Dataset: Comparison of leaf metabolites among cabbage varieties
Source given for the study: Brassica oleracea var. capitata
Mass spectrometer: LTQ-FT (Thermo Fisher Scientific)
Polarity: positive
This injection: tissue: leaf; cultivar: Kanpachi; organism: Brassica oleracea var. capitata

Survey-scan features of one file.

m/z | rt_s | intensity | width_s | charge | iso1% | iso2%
312.998 | 11 | 1.6e4 | 12 | - | - | -
1280.561 | 15 | 4.5e3 | 14 | - | - | -
1125.766 | 15 | 2.1e3 | 15 | - | - | -
821.391 | 17 | 2.4e3 | 14 | - | - | -
609.205 | 19 | 2.0e3 | 15 | - | - | -
269.948 | 24 | 8.7e3 | 22 | - | - | -
1495.814 | 26 | 7.3e3 | 17 | - | - | -
1220.567 | 26 | 4.5e3 | 13 | - | - | -
812.402 | 26 | 3.7e3 | 27 | - | - | -
1279.561 | 26 | 3.6e3 | 11 | - | - | -
1119.660 | 26 | 2.8e3 | 10 | - | - | -
810.340 | 28 | 3.5e4 | 11 | 2 | 79 | -
810.956 | 28 | 2.5e4 | 10 | 2 | 52 | -
641.271 | 28 | 2.4e4 | 11 | - | - | -
1123.719 | 28 | 2.2e4 | 21 | - | - | -
834.409 | 28 | 2.1e4 | 11 | - | - | -
307.989 | 28 | 1.9e4 | 8 | - | - | -
534.937 | 28 | 1.5e4 | 11 | - | - | -
609.229 | 28 | 1.4e4 | 11 | - | - | -
626.279 | 28 | 1.4e4 | 10 | - | - | -
657.266 | 28 | 1.1e4 | 11 | - | - | -
309.986 | 28 | 1.1e4 | 23 | - | - | -
359.753 | 28 | 9.2e3 | 8 | - | - | -
570.826 | 28 | 8.5e3 | 25 | - | - | -
1081.223 | 28 | 7.2e3 | 17 | - | - | -
810.979 | 28 | 6.7e3 | 13 | - | - | -
269.814 | 28 | 6.5e3 | 15 | - | - | -
640.287 | 28 | 6.3e3 | 11 | - | - | -
223.504 | 28 | 5.9e3 | 13 | - | - | -
1123.054 | 28 | 5.8e3 | 10 | - | - | -
626.345 | 28 | 5.5e3 | 13 | - | - | -
1126.547 | 28 | 5.1e3 | 15 | - | - | -
821.891 | 28 | 4.7e3 | 11 | - | - | -
610.319 | 28 | 3.9e3 | 23 | - | - | -
625.249 | 28 | 3.9e3 | 12 | - | - | -
819.400 | 28 | 3.7e3 | 21 | - | - | -
611.311 | 28 | 3.5e3 | 30 | - | - | -
377.034 | 28 | 2.5e3 | 17 | - | - | -
821.363 | 28 | 2.3e3 | 13 | - | - | -
235.179 | 32 | 3.5e4 | 13 | - | - | -
265.954 | 39 | 3.7e4 | 8 | - | - | -
539.625 | 39 | 5.1e3 | 13 | - | - | -
844.459 | 39 | 4.3e3 | 47 | - | - | -
540.613 | 42 | 2.8e4 | 8 | - | - | -
812.420 | 42 | 1.9e4 | 10 | - | - | -
834.910 | 42 | 1.1e4 | 12 | - | - | -
822.409 | 42 | 1.1e4 | 14 | - | - | -
269.809 | 42 | 8.6e3 | 8 | - | - | -
611.276 | 42 | 7.5e3 | 12 | - | - | -
818.877 | 42 | 4.5e3 | 19 | - | - | -
306.980 | 42 | 4.3e3 | 6 | - | - | -
834.358 | 42 | 4.0e3 | 15 | - | - | -
1114.989 | 42 | 3.1e3 | 26 | - | - | -
1233.551 | 44 | 4.0e3 | 16 | - | - | -
380.033 | 51 | 1.2e4 | 10 | - | - | -
811.903 | 53 | 1.8e4 | 17 | - | - | -
307.989 | 53 | 1.1e4 | 17 | - | - | -
1495.808 | 53 | 9.8e3 | 27 | - | - | -
223.501 | 53 | 7.2e3 | 24 | - | - | -
829.392 | 53 | 7.0e3 | 8 | - | - | -
1126.046 | 53 | 6.6e3 | 37 | 2 | 80 | -
310.007 | 53 | 5.9e3 | 14 | - | - | -
382.029 | 53 | 4.2e3 | 17 | - | - | -
611.311 | 53 | 4.1e3 | 17 | - | - | -
1253.538 | 53 | 3.6e3 | 22 | - | - | -
986.308 | 53 | 3.4e3 | 8 | - | - | -
313.991 | 56 | 8.4e3 | 13 | - | - | -
312.000 | 56 | 6.8e3 | 23 | - | - | -
235.179 | 58 | 4.6e4 | 24 | - | - | -
818.397 | 58 | 1.3e4 | 29 | 2 | 58 | -
1102.619 | 58 | 1.3e4 | 15 | 1 | 35 | -
359.748 | 58 | 8.4e3 | 15 | - | - | -
534.937 | 58 | 7.0e3 | 18 | - | - | -
1123.052 | 58 | 6.4e3 | 11 | - | - | -
265.949 | 58 | 6.0e3 | 13 | - | - | -
1115.477 | 58 | 3.6e3 | 10 | - | - | -
1361.167 | 58 | 2.9e3 | 13 | - | - | -
819.417 | 59 | 1.7e4 | 11 | - | - | -
1080.553 | 59 | 1.6e4 | 15 | - | - | -
834.409 | 59 | 1.2e4 | 13 | 2 | 133 | -
812.378 | 59 | 5.0e3 | 19 | - | - | -
812.401 | 59 | 4.9e3 | 27 | - | - | -
818.916 | 61 | 4.4e4 | 15 | - | - | -
609.238 | 61 | 4.3e4 | 7 | 1 | 17 | -
1361.265 | 61 | 4.2e4 | 15 | 2 | 98 | -
236.184 | 61 | 4.1e4 | 22 | - | - | -
312.998 | 61 | 2.7e4 | 17 | - | - | -
641.271 | 61 | 2.4e4 | 7 | - | - | -
380.032 | 61 | 2.3e4 | 25 | - | - | -
308.006 | 61 | 2.1e4 | 10 | - | - | -
1101.633 | 61 | 2.0e4 | 39 | - | - | -
609.229 | 61 | 1.5e4 | 11 | - | - | -
269.948 | 61 | 1.5e4 | 13 | - | - | -
657.266 | 61 | 8.9e3 | 15 | - | - | -
359.743 | 61 | 8.5e3 | 15 | - | - | -
539.618 | 61 | 7.9e3 | 25 | - | - | -
818.436 | 61 | 6.6e3 | 13 | - | - | -
308.009 | 61 | 6.5e3 | 15 | - | - | -
1217.472 | 61 | 6.3e3 | 33 | - | - | -
1361.214 | 61 | 6.0e3 | 20 | - | - | -
818.379 | 61 | 5.7e3 | 15 | - | - | -
1220.566 | 61 | 5.3e3 | 37 | - | - | -
1125.611 | 61 | 5.1e3 | 82 | - | - | -
1369.257 | 61 | 5.1e3 | 15 | - | - | -
625.252 | 61 | 4.1e3 | 9 | - | - | -
834.871 | 61 | 3.7e3 | 9 | - | - | -
265.954 | 63 | 3.6e4 | 15 | - | - | -
269.813 | 69 | 5.9e3 | 12 | - | - | -
611.300 | 69 | 4.5e3 | 20 | - | - | -
1126.046 | 69 | 4.5e3 | 32 | - | - | -
1118.644 | 69 | 3.2e3 | 13 | - | - | -
1280.562 | 69 | 2.8e3 | 30 | - | - | -
609.326 | 69 | 2.7e3 | 10 | - | - | -
1123.719 | 71 | 1.7e4 | 49 | - | - | -
811.458 | 71 | 9.0e3 | 8 | - | - | -
810.978 | 71 | 5.6e3 | 27 | - | - | -
819.920 | 71 | 5.2e3 | 10 | - | - | -
1080.222 | 71 | 4.9e3 | 23 | - | - | -
235.174 | 71 | 4.8e3 | 8 | - | - | -
309.007 | 71 | 4.6e3 | 15 | - | - | -
610.320 | 71 | 3.5e3 | 12 | - | - | -
1102.562 | 71 | 3.4e3 | 35 | - | - | -
1123.795 | 71 | 3.3e3 | 29 | - | - | -
1116.058 | 72 | 1.3e4 | 20 | - | - | -
811.878 | 72 | 1.1e4 | 27 | - | - | -
818.869 | 72 | 7.9e3 | 5 | - | - | -
308.997 | 72 | 7.8e3 | 37 | - | - | -
818.897 | 72 | 6.5e3 | 10 | - | - | -
311.005 | 72 | 4.5e3 | 21 | - | - | -
306.980 | 72 | 3.8e3 | 18 | - | - | -
1118.655 | 86 | 2.4e3 | 24 | - | - | -
1125.725 | 88 | 4.0e3 | 22 | - | - | -
1102.812 | 88 | 2.1e3 | 17 | - | - | -
311.001 | 90 | 3.4e4 | 17 | - | - | -
265.954 | 90 | 2.5e4 | 16 | - | - | -
1101.617 | 90 | 1.6e4 | 15 | - | - | -
223.502 | 90 | 7.0e3 | 19 | - | - | -
613.276 | 90 | 4.9e3 | 7 | - | - | -
309.986 | 92 | 3.5e3 | 22 | - | - | -
821.890 | 93 | 2.2e3 | 21 | - | - | -
1233.549 | 96 | 3.8e3 | 26 | - | - | -
819.917 | 96 | 3.7e3 | 26 | - | - | -
265.954 | 98 | 4.1e4 | 17 | - | - | -
267.951 | 98 | 3.9e4 | 29 | - | - | -
810.339 | 98 | 2.7e4 | 12 | - | - | -
540.947 | 98 | 2.0e4 | 12 | - | - | -
307.989 | 98 | 1.2e4 | 17 | - | - | -
313.992 | 98 | 1.0e4 | 35 | - | - | -
309.986 | 98 | 8.1e3 | 16 | - | - | -
610.240 | 98 | 7.5e3 | 19 | - | - | -
1217.517 | 98 | 6.8e3 | 21 | - | - | -
309.008 | 98 | 5.8e3 | 17 | - | - | -
1115.523 | 98 | 4.8e3 | 24 | - | - | -
1123.055 | 98 | 4.8e3 | 10 | - | - | -
235.185 | 98 | 3.6e3 | 38 | - | - | -
1125.761 | 98 | 3.2e3 | 14 | - | - | -
1103.640 | 98 | 3.1e3 | 36 | - | - | -
223.497 | 98 | 2.8e3 | 25 | - | - | -
609.230 | 107 | 7.0e3 | 15 | - | - | -
267.951 | 110 | 4.1e4 | 14 | - | - | -
609.238 | 110 | 2.5e4 | 17 | - | - | -
810.842 | 110 | 1.3e4 | 14 | - | - | -
1080.553 | 110 | 8.6e3 | 33 | - | - | -
1123.794 | 110 | 3.4e3 | 32 | - | - | -
265.954 | 112 | 4.6e4 | 14 | - | - | -
818.414 | 112 | 4.6e4 | 16 | 2 | 94 | -
810.436 | 112 | 3.8e4 | 16 | 1 | 35 | -
540.612 | 112 | 3.3e4 | 12 | 3 | 103 | -
1360.762 | 112 | 2.6e4 | 16 | - | - | -
812.421 | 112 | 2.1e4 | 14 | - | - | -
834.910 | 112 | 1.7e4 | 12 | - | - | -
612.289 | 112 | 1.5e4 | 12 | - | - | -
269.948 | 112 | 1.1e4 | 16 | - | - | -
539.622 | 112 | 9.3e3 | 12 | - | - | -
811.458 | 112 | 8.2e3 | 14 | - | - | -
359.752 | 112 | 8.0e3 | 19 | - | - | -
829.389 | 112 | 7.7e3 | 8 | - | - | -
611.263 | 112 | 7.3e3 | 14 | - | - | -
811.942 | 112 | 6.0e3 | 26 | - | - | -
311.005 | 112 | 6.0e3 | 17 | - | - | -
625.255 | 112 | 5.4e3 | 12 | - | - | -
611.312 | 112 | 4.3e3 | 29 | - | - | -
810.981 | 112 | 3.1e3 | 14 | - | - | -
822.397 | 112 | 2.9e3 | 20 | - | - | -
311.992 | 114 | 1.5e4 | 10 | - | - | -
1081.225 | 114 | 6.2e3 | 24 | - | - | -
609.324 | 114 | 3.1e3 | 21 | - | - | -
309.001 | 115 | 1.5e4 | 10 | 1 | 32 | 48
311.988 | 115 | 1.5e4 | 12 | - | - | -
818.396 | 115 | 9.8e3 | 9 | 2 | 90 | -
1102.619 | 115 | 8.9e3 | 10 | - | - | -
611.277 | 115 | 7.4e3 | 9 | - | - | -
818.370 | 115 | 7.4e3 | 17 | - | - | -
1217.470 | 115 | 7.2e3 | 16 | - | - | -
267.946 | 115 | 5.7e3 | 11 | - | - | -
1279.561 | 115 | 4.2e3 | 21 | - | - | -
1139.578 | 115 | 3.2e3 | 19 | - | - | -
821.390 | 119 | 2.8e3 | 20 | - | - | -
1125.728 | 124 | 3.7e3 | 26 | - | - | -
1123.718 | 126 | 1.5e4 | 18 | - | - | -
380.032 | 133 | 2.3e4 | 29 | - | - | -
308.008 | 133 | 1.3e4 | 14 | - | - | -
379.039 | 133 | 1.2e4 | 33 | - | - | -
309.986 | 133 | 1.1e4 | 15 | - | - | -
610.240 | 133 | 7.6e3 | 16 | - | - | -
611.279 | 133 | 7.2e3 | 11 | - | - | -
265.956 | 133 | 4.7e3 | 19 | - | - | -
540.611 | 135 | 2.5e4 | 8 | - | - | -
541.283 | 135 | 1.3e4 | 14 | - | - | -
834.913 | 135 | 1.2e4 | 14 | - | - | -
822.412 | 135 | 9.7e3 | 8 | - | - | -
359.744 | 135 | 6.1e3 | 8 | - | - | -
1115.526 | 135 | 5.6e3 | 15 | - | - | -
1220.567 | 135 | 4.7e3 | 23 | - | - | -
818.898 | 135 | 4.4e3 | 19 | - | - | -
821.889 | 135 | 3.7e3 | 39 | - | - | -
829.393 | 138 | 5.3e3 | 17 | - | - | -
1103.625 | 138 | 3.0e3 | 14 | - | - | -
267.951 | 140 | 4.6e4 | 17 | - | - | -
818.416 | 140 | 4.5e4 | 12 | 1 | 27 | -
540.948 | 140 | 4.0e4 | 10 | - | - | -
235.183 | 140 | 3.4e4 | 8 | - | - | -
810.339 | 140 | 3.2e4 | 12 | 2 | 83 | -
1360.764 | 140 | 2.8e4 | 14 | - | - | -
1123.720 | 140 | 1.7e4 | 37 | - | - | -
657.267 | 140 | 9.2e3 | 21 | - | - | -
376.043 | 140 | 9.0e3 | 55 | - | - | -
1080.891 | 140 | 8.1e3 | 17 | - | - | -
819.921 | 140 | 7.3e3 | 12 | - | - | -
810.479 | 140 | 6.4e3 | 14 | - | - | -
570.828 | 140 | 6.4e3 | 12 | - | - | -
642.276 | 140 | 5.4e3 | 21 | - | - | -
308.977 | 140 | 5.4e3 | 15 | - | - | -
1233.551 | 140 | 4.5e3 | 54 | - | - | -
1362.215 | 140 | 3.9e3 | 17 | - | - | -
812.923 | 140 | 3.4e3 | 26 | - | - | -
1122.557 | 140 | 3.0e3 | 13 | 2 | 99 | -
1361.663 | 140 | 2.9e3 | 17 | - | - | -
609.331 | 140 | 2.5e3 | 16 | - | - | -
610.330 | 140 | 1.9e3 | 12 | - | - | -
235.179 | 143 | 3.2e4 | 17 | 1 | 12 | -
1115.025 | 145 | 4.8e3 | 36 | - | - | -
1141.661 | 149 | 4.9e3 | 192 | - | - | -
307.989 | 152 | 8.9e3 | 8 | - | - | -
1125.615 | 152 | 4.0e3 | 116 | - | - | -
1217.606 | 152 | 3.5e3 | 21 | - | - | -
613.276 | 152 | 2.8e3 | 19 | - | - | -
1123.829 | 152 | 1.8e3 | 17 | - | - | -
310.994 | 153 | 5.1e3 | 10 | - | - | -
821.391 | 153 | 3.7e3 | 15 | - | - | -
1118.636 | 153 | 3.7e3 | 17 | - | - | -
236.184 | 155 | 4.3e4 | 19 | - | - | -
810.339 | 155 | 2.7e4 | 12 | - | - | -
540.613 | 155 | 2.6e4 | 12 | 3 | 116 | -
1362.268 | 155 | 2.2e4 | 12 | - | - | -
810.455 | 155 | 2.2e4 | 10 | 2 | 90 | -
609.230 | 155 | 1.2e4 | 14 | - | - | -
269.948 | 155 | 1.2e4 | 12 | - | - | -
1081.224 | 155 | 8.8e3 | 14 | - | - | -
309.986 | 155 | 8.4e3 | 12 | - | - | -
844.460 | 155 | 5.6e3 | 42 | - | - | -
829.891 | 155 | 5.3e3 | 7 | - | - | -
818.395 | 155 | 5.0e3 | 19 | - | - | -
812.401 | 155 | 3.9e3 | 9 | - | - | -
380.021 | 155 | 2.0e3 | 14 | - | - | -
609.342 | 155 | 1.9e3 | 15 | - | - | -
821.368 | 155 | 1.7e3 | 22 | - | - | -
607.252 | 155 | 1.7e3 | 14 | - | - | -
267.952 | 157 | 1.5e4 | 14 | - | - | -
310.008 | 157 | 2.3e3 | 17 | - | - | -
1127.695 | 163 | 2.2e3 | 13 | - | - | -
376.038 | 167 | 4.6e4 | 14 | - | - | -
1218.611 | 167 | 2.3e3 | 32 | - | - | -
311.002 | 171 | 2.5e4 | 14 | - | - | -
265.954 | 171 | 1.6e4 | 10 | - | - | -
236.184 | 173 | 3.8e4 | 7 | - | - | -
1101.619 | 173 | 1.4e4 | 9 | - | - | -
379.038 | 173 | 1.3e4 | 28 | - | - | -
1080.889 | 173 | 8.7e3 | 27 | - | - | -
308.997 | 173 | 7.1e3 | 9 | - | - | -
821.894 | 173 | 4.8e3 | 9 | - | - | -
381.036 | 173 | 4.2e3 | 25 | - | - | -
359.754 | 173 | 4.1e3 | 12 | - | - | -
223.494 | 175 | 2.3e3 | 28 | - | - | -
1360.765 | 183 | 3.8e4 | 7 | 2 | 131 | -
811.401 | 183 | 3.8e4 | 15 | - | - | -
1114.554 | 183 | 2.8e4 | 7 | - | - | -
380.032 | 183 | 2.8e4 | 26 | - | - | -
834.409 | 183 | 1.7e4 | 14 | 2 | 112 | -
1362.769 | 183 | 1.4e4 | 17 | - | - | -
269.948 | 183 | 1.4e4 | 7 | - | - | -
579.271 | 183 | 1.3e4 | 17 | - | - | -
309.986 | 183 | 1.3e4 | 7 | - | - | -
811.876 | 183 | 1.3e4 | 7 | - | - | -
657.265 | 183 | 1.3e4 | 14 | - | - | -
313.992 | 183 | 1.2e4 | 14 | - | - | -
1080.556 | 183 | 1.1e4 | 14 | - | - | -
1116.058 | 183 | 1.1e4 | 11 | - | - | -
1101.556 | 183 | 1.1e4 | 9 | - | - | -
608.275 | 183 | 9.4e3 | 17 | - | - | -
611.264 | 183 | 8.0e3 | 7 | - | - | -
1218.518 | 183 | 7.8e3 | 12 | - | - | -
308.977 | 183 | 7.3e3 | 7 | - | - | -
310.994 | 183 | 7.2e3 | 15 | - | - | -
1217.467 | 183 | 6.0e3 | 28 | - | - | -
1122.552 | 183 | 5.2e3 | 22 | - | - | -
223.498 | 183 | 4.8e3 | 27 | - | - | -
1118.767 | 183 | 4.2e3 | 15 | - | - | -
1362.170 | 183 | 3.9e3 | 14 | - | - | -
1125.764 | 183 | 3.2e3 | 65 | - | - | -
359.749 | 189 | 7.6e3 | 27 | - | - | -
379.038 | 189 | 7.4e3 | 15 | - | - | -
1125.726 | 189 | 5.5e3 | 27 | - | - | -
611.276 | 189 | 4.0e3 | 29 | - | - | -
609.269 | 191 | 3.9e4 | 15 | - | - | -
236.184 | 191 | 2.8e4 | 15 | - | - | -
311.992 | 191 | 1.1e4 | 22 | - | - | -
269.948 | 195 | 6.3e3 | 8 | - | - | -
313.992 | 195 | 5.0e3 | 10 | - | - | -
311.001 | 197 | 3.0e4 | 17 | - | - | -
625.250 | 200 | 3.3e3 | 43 | - | - | -
1279.557 | 202 | 4.6e3 | 44 | 1 | 100 | -
1217.519 | 202 | 4.2e3 | 22 | 1 | 70 | -
1123.796 | 202 | 2.9e3 | 59 | 1 | 92 | -
1114.986 | 202 | 2.3e3 | 31 | - | - | -
306.980 | 202 | 2.0e3 | 14 | - | - | -
609.238 | 204 | 4.6e4 | 8 | 1 | 24 | -
1361.767 | 204 | 4.5e4 | 8 | 1 | 29 | -
312.998 | 204 | 3.4e4 | 8 | - | - | -
380.032 | 204 | 2.8e4 | 17 | - | - | -
1362.268 | 204 | 2.5e4 | 8 | - | - | -
609.230 | 204 | 1.4e4 | 14 | - | - | -
269.948 | 204 | 1.3e4 | 8 | - | - | -
1102.636 | 204 | 1.1e4 | 27 | - | - | -
1120.730 | 204 | 9.7e3 | 10 | - | - | -
819.918 | 204 | 9.6e3 | 12 | - | - | -
829.391 | 204 | 9.1e3 | 15 | - | - | -
312.001 | 204 | 7.2e3 | 8 | - | - | -
1101.558 | 204 | 6.5e3 | 19 | 1 | 34 | -
611.267 | 204 | 6.1e3 | 14 | - | - | -
821.392 | 204 | 5.8e3 | 8 | - | - | -
308.977 | 204 | 5.7e3 | 10 | - | - | -
1116.562 | 204 | 5.5e3 | 24 | - | - | -
812.377 | 204 | 5.4e3 | 12 | - | - | -
819.397 | 204 | 5.3e3 | 16 | - | - | -
223.495 | 204 | 5.2e3 | 46 | - | - | -
610.320 | 204 | 5.1e3 | 16 | - | - | -
1218.649 | 204 | 4.9e3 | 15 | - | - | -
1233.554 | 204 | 4.7e3 | 10 | - | - | -
1253.534 | 204 | 4.5e3 | 14 | - | - | -
1118.654 | 204 | 3.9e3 | 46 | - | - | -
1218.473 | 204 | 3.7e3 | 46 | - | - | -
1217.606 | 204 | 3.5e3 | 31 | - | - | -
580.273 | 204 | 3.0e3 | 29 | - | - | -
1114.522 | 207 | 4.4e3 | 19 | - | - | -
540.612 | 212 | 3.8e4 | 5 | 3 | 98 | -
819.416 | 212 | 2.5e4 | 7 | - | - | -
310.003 | 212 | 2.2e4 | 9 | 1 | 17 | -
311.992 | 212 | 2.2e4 | 9 | - | - | -
834.409 | 212 | 2.0e4 | 7 | 2 | 80 | -
1101.617 | 212 | 1.9e4 | 12 | 1 | 68 | -
311.988 | 212 | 1.8e4 | 9 | - | - | -
1104.706 | 212 | 1.4e4 | 9 | - | - | -
1116.056 | 212 | 1.3e4 | 9 | - | - | -
626.279 | 212 | 1.3e4 | 9 | - | - | -
313.992 | 212 | 1.2e4 | 9 | - | - | -
539.626 | 212 | 1.1e4 | 20 | - | - | -
657.266 | 212 | 1.1e4 | 9 | - | - | -
269.814 | 212 | 1.1e4 | 13 | - | - | -
818.366 | 212 | 8.8e3 | 7 | 2 | 75 | -
265.948 | 212 | 8.8e3 | 7 | - | - | -
1103.638 | 212 | 8.0e3 | 11 | - | - | -
1102.771 | 212 | 7.8e3 | 11 | - | - | -
611.310 | 212 | 6.9e3 | 7 | - | - | -
1125.546 | 212 | 6.7e3 | 27 | - | - | -
1123.049 | 212 | 6.2e3 | 15 | - | - | -
1280.561 | 212 | 5.8e3 | 9 | - | - | -
609.206 | 212 | 5.5e3 | 26 | - | - | -
1114.476 | 212 | 4.7e3 | 15 | - | - | -
1218.611 | 212 | 3.9e3 | 29 | - | - | -
609.219 | 212 | 2.9e3 | 29 | - | - | -
641.271 | 214 | 1.9e4 | 17 | - | - | -
818.898 | 214 | 9.3e3 | 9 | - | - | -
378.025 | 214 | 6.5e3 | 12 | - | - | -
1080.222 | 214 | 6.1e3 | 12 | 3 | 185 | -
613.276 | 214 | 4.4e3 | 18 | - | - | -
1119.662 | 214 | 3.5e3 | 21 | - | - | -
378.036 | 216 | 4.3e4 | 18 | - | - | -
818.397 | 216 | 5.6e3 | 17 | - | - | -
562.319 | 216 | 3.7e3 | 14 | - | - | -
821.364 | 216 | 2.5e3 | 29 | - | - | -
311.002 | 220 | 1.8e4 | 9 | - | - | -
376.029 | 224 | 5.2e3 | 9 | - | - | -
380.032 | 226 | 1.1e4 | 14 | - | - | -
625.252 | 226 | 1.9e3 | 14 | - | - | -
821.891 | 230 | 2.3e3 | 18 | - | - | -
986.309 | 230 | 2.3e3 | 27 | - | - | -
1218.460 | 232 | 2.1e3 | 19 | - | - | -
269.948 | 235 | 3.0e3 | 9 | - | - | -
1123.505 | 235 | 1.9e3 | 19 | - | - | -
